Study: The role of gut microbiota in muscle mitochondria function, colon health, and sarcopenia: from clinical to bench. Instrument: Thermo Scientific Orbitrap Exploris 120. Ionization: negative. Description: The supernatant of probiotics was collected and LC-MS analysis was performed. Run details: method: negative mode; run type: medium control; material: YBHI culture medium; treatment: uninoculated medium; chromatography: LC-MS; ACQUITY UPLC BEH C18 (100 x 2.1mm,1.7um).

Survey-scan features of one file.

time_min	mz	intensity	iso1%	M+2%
3.66	333.1	5.8e5	-	-
3.66	471.2	5.1e5	-	-
3.66	593.3	4.4e5	-	-
3.66	774.9	4.0e5	-	-
3.66	774.4	3.9e5	-	-
3.66	283.3	3.3e5	-	-
3.66	515.2	3.1e5	-	-
3.66	391.1	2.8e5	-	-
3.66	398.1	2.7e5	-	-
3.66	844.4	2.2e5	-	-
3.67	399.1	1.6e6	-	-
3.67	217.0	1.4e6	-	-
3.67	475.2	1.4e6	24	13
3.67	308.1	1.3e6	-	-
3.67	417.2	1.1e6	-	-
3.67	286.1	1.0e6	-	-
3.67	251.1	6.4e5	-	-
3.67	381.2	4.5e5	-	-
3.67	606.3	4.1e5	-	-
3.67	125.0	4.0e5	-	-
3.67	95.0	3.5e5	-	-
3.67	727.3	3.2e5	-	-
3.67	500.3	3.1e5	-	-
3.67	522.2	3.1e5	-	-
3.67	547.3	2.9e5	-	-
3.67	207.0	2.5e5	-	-
3.67	600.3	2.4e5	-	-
3.67	578.3	2.3e5	-	-
3.67	898.4	2.2e5	-	-
3.67	809.9	2.0e5	-	-
3.67	140.0	2.0e5	-	-
3.67	1077.6	1.6e5	-	-
3.67	397.2	1.5e5	-	-
3.68	550.3	2.4e6	23	15
3.68	484.2	2.0e6	28	-
3.68	699.3	1.4e6	43	-
3.68	439.2	1.1e6	22	-
3.68	102.0	1.0e6	-	-
3.68	268.1	9.5e5	-	-
3.68	115.0	9.2e5	-	-
3.68	213.1	9.1e5	-	-
3.68	349.2	9.0e5	-	-
3.68	248.0	8.1e5	-	-
3.68	257.1	8.0e5	-	-
3.68	548.1	6.6e5	-	-
3.68	278.1	5.7e5	-	-
3.68	315.2	5.7e5	-	-
3.68	582.3	5.6e5	-	-
3.68	499.2	5.6e5	-	-
3.68	382.2	4.9e5	-	-
3.68	285.1	4.9e5	-	-
3.68	521.2	4.9e5	-	-
3.68	211.1	4.8e5	-	-
3.68	447.2	4.6e5	-	-
3.68	429.2	4.2e5	-	-
3.68	281.1	4.2e5	-	-
3.68	361.2	4.0e5	-	-
3.68	580.3	3.1e5	-	-
3.68	250.1	3.0e5	-	-
3.68	284.1	2.9e5	-	-
3.68	497.2	2.9e5	-	-
3.68	225.1	2.9e5	-	-
3.68	479.2	2.8e5	-	-
3.68	72.0	2.7e5	-	-
3.68	364.1	2.6e5	-	-
3.68	75.3	2.4e5	-	-
3.68	325.1	2.3e5	-	-
3.68	1077.1	2.1e5	-	-
3.68	513.2	1.6e5	-	-
3.69	259.1	3.2e6	-	-
3.69	656.3	2.5e6	34	-
3.69	419.7	1.3e6	-	-
3.69	227.1	1.2e6	-	-
3.69	280.1	1.1e6	-	-
3.69	840.4	1.1e6	46	-
3.69	279.1	1.0e6	-	-
3.69	545.2	7.6e5	-	-
3.69	420.2	7.3e5	-	-
3.69	465.2	6.5e5	-	-
3.69	186.0	6.3e5	-	-
3.69	995.5	5.5e5	68	24
3.69	201.1	5.0e5	-	-
3.69	492.2	4.4e5	-	-
3.69	373.7	4.0e5	-	-
3.69	203.1	4.0e5	-	-
3.69	426.7	3.4e5	-	-
3.69	591.3	2.8e5	-	-
3.69	137.0	2.6e5	-	-
3.69	868.4	1.7e5	-	-
3.69	126.1	1.5e5	-	-
3.70	218.1	3.0e6	10	-
3.70	421.2	2.9e6	-	-
3.70	244.2	2.8e6	-	-
3.70	569.3	2.6e6	22	-
3.70	595.3	2.2e6	28	5
3.70	307.1	1.9e6	-	-
3.70	176.1	1.5e6	-	-
3.70	230.1	1.3e6	-	-
3.70	288.1	8.8e5	-	-
3.70	413.2	7.7e5	-	-
3.70	297.1	7.6e5	-	-
3.70	396.2	6.7e5	-	-
3.70	309.1	6.1e5	-	-
3.70	543.2	6.0e5	-	-
3.70	688.3	5.0e5	-	-
3.70	252.1	5.0e5	-	-
3.70	298.1	3.3e5	-	-
3.70	497.7	2.4e5	-	-
3.70	208.1	2.3e5	-	-
3.70	535.2	2.2e5	-	-
3.70	166.1	1.8e5	-	-
3.70	426.2	1.8e5	-	-
3.70	93.0	1.7e5	-	-
3.70	707.3	1.7e5	-	-
3.71	811.4	2.9e6	44	12
3.71	405.7	1.8e6	-	-
3.71	355.2	1.6e6	-	-
3.71	853.4	9.8e5	44	18
3.71	316.5	9.6e5	-	-
3.71	440.7	4.8e5	-	-
3.71	634.2	4.6e5	-	-
3.71	745.4	2.9e5	-	-
3.71	122.1	2.7e5	-	-
3.71	882.4	2.5e5	-	-
3.72	470.2	2.5e6	-	-
3.72	489.2	2.0e6	23	-
3.72	427.2	1.5e6	-	-
3.72	235.0	1.0e6	-	-
3.72	576.2	5.9e5	-	-
3.72	495.7	5.3e5	-	-
3.72	832.4	2.8e5	-	-
3.72	828.4	2.8e5	-	-
3.72	1080.5	2.8e5	51	-
3.72	249.1	2.5e5	-	-
3.72	992.4	2.3e5	47	-
3.72	670.3	2.2e5	-	-
3.72	326.2	1.9e5	-	-
3.72	651.3	1.5e5	-	-
3.73	272.2	1.4e6	-	-
3.73	523.3	1.1e6	-	-
3.73	611.1	1.1e6	-	-
3.73	566.3	6.2e5	-	-
3.73	648.4	4.8e5	-	-
3.73	171.1	4.2e5	-	-
3.73	648.9	3.5e5	-	-
3.73	539.7	3.4e5	-	-
3.73	923.6	2.8e5	-	-
3.73	590.2	2.3e5	-	-
3.73	413.7	1.8e5	-	-
3.75	674.8	1.6e6	37	-
3.75	675.3	1.4e6	-	-
3.75	344.2	6.6e5	-	-
3.75	255.2	6.2e5	24	-
3.75	833.3	4.8e5	60	-
3.75	371.2	4.1e5	-	-
3.75	583.8	4.0e5	-	-
3.75	636.3	2.2e5	-	-
3.75	536.2	2.1e5	-	-
3.75	726.3	1.5e5	-	-
3.76	722.3	2.4e6	36	10
3.76	360.6	2.2e6	10	-
3.76	542.2	1.4e6	-	-
3.76	345.2	1.1e6	-	-
3.76	204.1	8.1e5	-	-
3.76	501.3	6.0e5	-	-
3.76	443.7	5.7e5	-	-
3.76	378.1	3.2e5	-	-
3.76	383.1	2.2e5	-	-
3.76	721.3	2.0e5	-	-
3.76	613.3	1.9e5	-	-
3.76	448.2	1.9e5	-	-
3.76	564.2	1.5e5	-	-
3.76	689.8	1.4e5	-	-
3.77	588.1	1.0e6	23	-
3.77	568.2	9.6e5	-	-
3.77	361.1	7.4e5	-	-
3.77	285.1	5.5e5	-	-
3.77	554.2	5.3e5	32	-
3.77	574.1	3.8e5	29	-
3.77	621.3	2.8e5	-	-
3.78	99.0	3.2e6	-	-
3.78	415.1	2.6e6	-	-
3.78	121.0	1.8e6	-	-
3.78	355.1	1.7e6	-	-
3.78	337.1	1.2e6	-	-
3.78	439.2	1.1e6	-	-
3.78	419.2	9.1e5	-	-
3.78	661.2	7.5e5	34	-
3.78	202.0	6.0e5	-	-
3.78	274.6	5.4e5	-	-
3.78	170.0	4.8e5	-	-
3.78	786.3	4.1e5	-	-
3.78	481.1	3.5e5	-	-
3.78	299.1	2.3e5	-	-
3.79	514.3	1.5e6	-	-
3.79	519.2	1.5e6	-	-
3.79	611.3	1.2e6	27	-
3.79	496.2	1.2e6	-	-
3.79	374.1	7.4e5	-	-
3.79	517.2	6.9e5	-	-
